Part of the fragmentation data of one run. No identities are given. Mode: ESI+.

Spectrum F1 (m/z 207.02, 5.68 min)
55.0187:26.8 115.0217:2.3
115.9645:100.0 116.9723:30.7
129.9801:3.1 133.9749:50.3
143.0163:27.8 147.1169:2.1
156.9909:6.9 165.9916:14.5
175.0424:3.6 184.0019:33.3

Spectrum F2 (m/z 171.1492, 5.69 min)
55.0551:9.5 69.0706:3.9
72.0452:52.2 83.0863:15.1
89.0716:58.0 93.0578:3.1
94.0613:2.9 171.1494:100.0

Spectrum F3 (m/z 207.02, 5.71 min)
55.0187:22.5 84.9465:2.4
115.0217:2.1 115.9644:100.0
116.9724:26.5 129.9805:2.0
133.9749:43.4 143.0162:25.7
156.9910:8.7 165.9910:9.1
184.0016:24.8

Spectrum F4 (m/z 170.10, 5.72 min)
55.9352:0.7 65.0393:1.4
92.0501:13.7 93.0579:20.7
128.9510:5.0 146.9614:5.0
153.0698:0.6 170.0965:100.0

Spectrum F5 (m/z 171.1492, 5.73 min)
55.0551:9.7 69.0706:4.0
72.0452:57.9 83.0862:14.4
89.0716:58.2 93.0580:1.3
94.0614:2.4 100.1126:1.3
171.1494:100.0

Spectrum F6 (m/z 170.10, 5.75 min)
55.9352:0.7 65.0392:0.7
66.9362:0.9 92.0501:13.5
93.0579:20.7 119.9574:0.5
128.9509:5.5 146.9615:3.8
153.0691:0.6 170.0965:100.0

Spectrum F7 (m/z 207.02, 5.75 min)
55.0188:19.7 66.9564:5.2
84.9462:2.6 102.9568:2.1
115.9645:100.0 116.9722:32.6
133.9748:46.7 143.0163:29.5
156.9909:7.5 165.9909:10.5
175.0423:3.2 184.0016:28.2

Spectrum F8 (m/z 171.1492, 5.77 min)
55.0551:8.7 69.0705:1.5
72.0452:57.3 83.0862:14.3
89.0716:64.6 94.0611:3.3
171.1492:100.0

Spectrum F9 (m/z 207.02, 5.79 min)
55.0187:20.0 115.0215:2.9
115.9644:100.0 116.9722:27.8
133.9748:46.8 143.0163:23.0
156.9910:6.9 165.9914:8.7
175.0425:2.2 184.0014:31.0

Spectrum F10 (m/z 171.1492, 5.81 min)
55.0552:10.5 69.0705:1.4
72.0452:55.4 83.0863:15.0
89.0716:62.8 93.0579:1.6
94.0611:1.7 171.1492:100.0

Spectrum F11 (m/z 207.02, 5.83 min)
55.0188:19.4 57.9356:2.2
74.9382:2.0 102.9567:2.1
115.9644:100.0 116.9723:32.7
129.9801:6.0 133.9748:50.8
143.0163:25.5 156.9907:10.7
165.9911:13.6 184.0017:31.1
207.0176:2.1

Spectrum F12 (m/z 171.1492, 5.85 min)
55.0551:11.1 69.0706:1.7
72.0452:59.7 83.0863:15.4
89.0716:60.4 93.0579:3.4
94.0612:3.4 171.1493:100.0

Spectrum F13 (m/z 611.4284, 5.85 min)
74.0366:1.4 80.8942:1.2
100.9412:1.4 293.3665:1.2
299.1981:42.0 310.1153:1.4
315.3812:1.4 335.2191:17.9
389.4223:1.4 460.3604:1.3
611.4285:100.0

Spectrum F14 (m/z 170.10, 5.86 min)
55.9353:0.6 88.9689:0.6
92.0501:14.7 93.0579:19.3
128.9510:4.7 146.9618:4.6
153.0699:1.3 170.0965:100.0

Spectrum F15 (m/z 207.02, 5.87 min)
55.0188:21.0 67.0832:3.6
67.0866:2.3 102.9566:2.4
115.0216:2.3 115.9644:100.0
116.9723:30.1 133.9748:45.3
142.9751:2.0 143.0163:20.9
147.1170:5.1 156.9911:8.6
165.9906:9.0 184.0018:26.9

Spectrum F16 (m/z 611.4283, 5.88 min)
154.8435:1.0 299.1982:41.8
317.2089:2.0 335.2187:17.7
342.2532:1.0 611.4286:100.0

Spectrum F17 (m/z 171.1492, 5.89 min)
55.0551:10.7 69.0705:2.8
72.0452:58.7 83.0863:14.7
89.0716:62.4 93.0579:3.5
94.0610:3.1 100.1131:2.1
171.1493:100.0

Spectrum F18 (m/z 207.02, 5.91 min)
55.0187:20.6 67.0827:2.9
67.0862:2.8 115.9644:100.0
116.9723:26.1 129.9790:3.1
133.9749:42.5 143.0164:28.4
156.9906:7.2 165.9910:7.0
184.0015:28.0

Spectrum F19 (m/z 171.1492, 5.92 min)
55.0550:11.0 69.0705:2.5
72.0452:49.0 83.0862:13.0
89.0716:52.1 92.0499:1.2
93.0581:2.9 94.0612:2.9
100.1126:1.1 171.1492:100.0

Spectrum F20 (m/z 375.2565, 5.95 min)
55.0187:52.9 57.0708:31.2
71.0863:28.9 80.9259:3.3
85.1019:13.6 89.0061:14.4
99.1176:3.2 143.0163:100.0
175.0425:35.3 193.0527:34.5
219.1895:3.3 343.2298:13.7

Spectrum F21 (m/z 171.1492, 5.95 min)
55.0551:9.9 69.0707:2.4
72.0452:56.3 83.0863:14.0
89.0716:57.4 93.0529:1.2
93.0583:1.5 94.0611:3.2
100.1124:1.5 171.1493:100.0

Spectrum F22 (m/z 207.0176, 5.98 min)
55.0187:20.3 65.9372:2.7
65.9410:8.8 84.9464:2.9
102.9569:2.1 115.9644:100.0
116.9722:25.5 129.9800:2.4
133.9748:46.4 143.0162:24.4
156.9906:10.2 165.9909:10.0
175.0422:2.6 184.0016:31.0

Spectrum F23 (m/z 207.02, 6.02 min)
55.0187:17.0 84.9465:2.4
115.9644:100.0 116.9723:24.6
133.9748:44.6 143.0164:21.6
156.9908:6.2 165.9910:11.7
175.0429:2.0 184.0016:25.6

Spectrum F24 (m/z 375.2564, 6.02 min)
55.0187:61.0 57.0708:19.2
71.0863:21.7 73.0290:2.5
85.1018:12.4 89.0062:10.6
109.9667:2.1 115.0216:17.4
117.9533:2.1 143.0163:100.0
161.0275:3.6 175.0426:39.1
193.0527:32.8 343.2295:14.5
375.2589:3.1

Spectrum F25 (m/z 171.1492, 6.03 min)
55.0551:9.3 69.0706:1.5
72.0452:55.3 83.0862:14.9
89.0716:58.5 92.0502:1.7
93.0580:1.6 94.0611:1.7
100.1126:1.7 171.1492:100.0

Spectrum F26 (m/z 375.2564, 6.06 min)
55.0187:55.9 56.9881:2.0
57.0708:24.7 66.9400:9.8
71.0864:17.6 85.1019:9.1
89.0061:5.4 115.0218:17.7
119.0159:2.6 143.0163:100.0
175.0424:46.9 193.0530:31.8
326.2643:2.2 343.2299:19.0
356.3427:2.3 375.2569:8.3

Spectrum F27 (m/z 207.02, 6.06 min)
55.0187:19.5 84.9463:2.3
115.0217:2.1 115.9644:100.0
116.9722:28.5 133.9747:45.7
143.0163:19.7 156.9909:7.7
165.9909:10.8 184.0016:29.4
207.0180:2.6

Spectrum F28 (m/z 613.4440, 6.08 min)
51.8975:1.5 85.9494:1.5
299.1988:26.0 301.2140:19.2
335.2188:18.1 337.2359:8.8
613.4437:100.0

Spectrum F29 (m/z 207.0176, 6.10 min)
55.0188:18.7 95.0860:2.2
102.9566:2.9 115.9644:100.0
116.9723:31.9 129.9803:2.1
133.9748:48.3 143.0164:24.7
156.9912:5.5 165.9913:8.9
184.0018:29.2 207.0178:2.5

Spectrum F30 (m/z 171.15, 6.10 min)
55.0551:11.0 65.9055:6.4
69.0706:2.6 72.0452:56.0
83.0863:14.2 89.0716:56.1
93.0532:1.3 93.0582:2.6
94.0612:4.1 100.1127:2.9
171.1493:100.0

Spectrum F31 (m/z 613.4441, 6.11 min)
111.0500:1.9 299.1984:20.9
301.2142:24.2 335.2198:20.0
337.2343:3.0 394.3692:1.8
516.4606:1.9 613.4434:100.0

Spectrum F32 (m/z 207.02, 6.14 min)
55.0187:18.3 74.9383:2.1
115.9644:100.0 116.9723:23.6
129.9798:2.1 133.9748:45.3
143.0163:20.5 156.9911:9.0
165.9911:9.1 184.0018:27.8

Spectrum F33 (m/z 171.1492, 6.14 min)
55.0551:9.9 65.9203:6.7
69.0706:3.1 72.0452:59.7
83.0862:15.7 89.0716:58.0
93.0579:3.0 94.0612:1.7
100.1124:3.5 171.1493:100.0

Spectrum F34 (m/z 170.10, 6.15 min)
55.9352:0.7 66.9612:0.9
92.0501:12.3 93.0579:19.7
128.9511:4.3 146.9612:3.4
153.0703:0.5 170.0965:100.0

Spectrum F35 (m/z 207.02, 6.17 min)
55.0187:18.6 102.9569:2.5
115.9645:100.0 116.9724:29.7
133.9749:40.2 143.0164:19.6
156.9909:8.5 165.9911:11.0
184.0018:31.3 207.0184:3.1

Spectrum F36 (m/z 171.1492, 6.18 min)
55.0551:11.6 65.9555:7.2
69.0706:1.2 72.0452:60.7
83.0862:13.3 89.0716:61.4
93.0531:1.3 93.0584:1.8
94.0612:3.6 100.1125:3.9
171.1493:100.0

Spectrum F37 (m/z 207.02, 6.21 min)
55.0188:19.9 66.9603:6.5
74.9385:2.1 98.9617:2.1
115.9645:100.0 116.9722:25.7
133.9747:45.2 143.0163:17.4
156.9911:5.4 165.9909:10.9
175.0426:2.0 184.0012:27.5

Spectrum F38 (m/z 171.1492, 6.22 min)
55.0551:9.9 65.9548:5.4
72.0452:55.5 83.0862:13.8
89.0716:60.3 92.0502:1.3
93.0578:3.1 94.0612:2.9
100.1124:1.7 171.1493:100.0

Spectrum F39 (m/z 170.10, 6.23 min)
65.0393:1.6 92.0501:13.1
93.0579:20.0 128.9509:3.5
146.9609:3.2 153.0700:1.6
170.0965:100.0

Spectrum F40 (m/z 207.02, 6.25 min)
55.0187:19.6 66.9614:3.7
74.9383:2.4 115.9644:100.0
116.9722:28.4 129.9797:2.1
133.9749:43.4 142.9751:2.2
143.0162:21.1 156.9909:9.4
165.9911:7.6 184.0017:29.9

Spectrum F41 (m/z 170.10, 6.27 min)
65.0394:1.1 92.0501:13.6
93.0579:21.5 128.9508:3.5
146.9613:3.7 153.0699:0.6
170.0965:100.0

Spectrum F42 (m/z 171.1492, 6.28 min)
55.0551:12.3 66.9381:2.6
69.0705:1.6 72.0451:53.8
83.0862:12.8 89.0716:59.9
93.0530:1.6 93.0581:2.9
94.0612:1.7 100.1125:3.8
171.1492:100.0

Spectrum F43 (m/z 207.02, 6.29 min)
55.0187:25.3 57.9356:2.1
66.9590:6.0 84.9464:2.6
115.0215:3.2 115.9645:100.0
116.9722:31.7 129.9801:3.3
133.9747:52.8 142.9745:2.1
143.0165:22.9 156.9905:11.1
165.9911:7.0 175.0422:2.4
184.0017:28.4

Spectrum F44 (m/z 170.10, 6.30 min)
92.0501:12.4 93.0579:19.5
128.9510:3.5 146.9613:3.4
170.0965:100.0

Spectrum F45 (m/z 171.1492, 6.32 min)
55.0551:10.0 66.9602:3.5
72.0452:61.0 83.0862:13.6
89.0716:56.5 92.0499:1.8
93.0529:1.6 93.0578:3.0
94.0612:1.8 100.1125:1.7
171.1493:100.0

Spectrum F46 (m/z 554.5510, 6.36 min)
57.0707:8.3 67.0552:1.4
68.8886:1.3 70.0659:5.9
71.0863:2.1 75.0704:1.1
81.0704:1.3 88.0764:7.7
102.0918:4.4 270.2791:26.9
283.2633:12.1 298.3112:12.4
304.8834:1.0 311.2939:16.8
330.7499:1.2 337.1010:1.3
554.5510:100.0

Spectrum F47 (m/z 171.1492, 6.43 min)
55.0551:9.9 69.0705:1.3
72.0451:60.4 83.0862:15.5
89.0715:57.0 93.0579:3.4
94.0612:3.8 100.1128:5.9
171.1492:100.0

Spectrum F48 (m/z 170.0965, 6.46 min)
65.0393:1.2 92.0501:12.7
93.0579:22.0 128.9508:3.5
146.9616:2.2 153.0698:1.3
170.0965:100.0

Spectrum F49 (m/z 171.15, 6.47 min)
55.0551:10.5 72.0452:58.5
83.0862:14.0 89.0716:56.2
92.0502:1.5 93.0529:1.8
93.0581:1.8 94.0612:3.5
100.1127:5.6 147.9445:1.3
171.1493:100.0

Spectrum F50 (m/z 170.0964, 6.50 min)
65.0392:0.6 92.0501:14.4
93.0579:21.4 128.9511:3.5
146.9615:2.2 153.0702:1.2
170.0965:100.0

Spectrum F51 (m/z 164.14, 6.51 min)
72.9379:12.0 90.9482:7.8
108.9582:0.9 113.9641:26.1
131.9744:16.5 135.1044:8.1
145.9893:0.9 149.1200:4.0
154.9901:2.0 164.1435:100.0

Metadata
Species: Botrytis cinerea
Acquired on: Q Exactive Plus
Preparation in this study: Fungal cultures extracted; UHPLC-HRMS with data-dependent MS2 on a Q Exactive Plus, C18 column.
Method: UHPLC-HRMS ddMS2 C18 Q Exactive Plus
Study: environmental fungi dataset 01
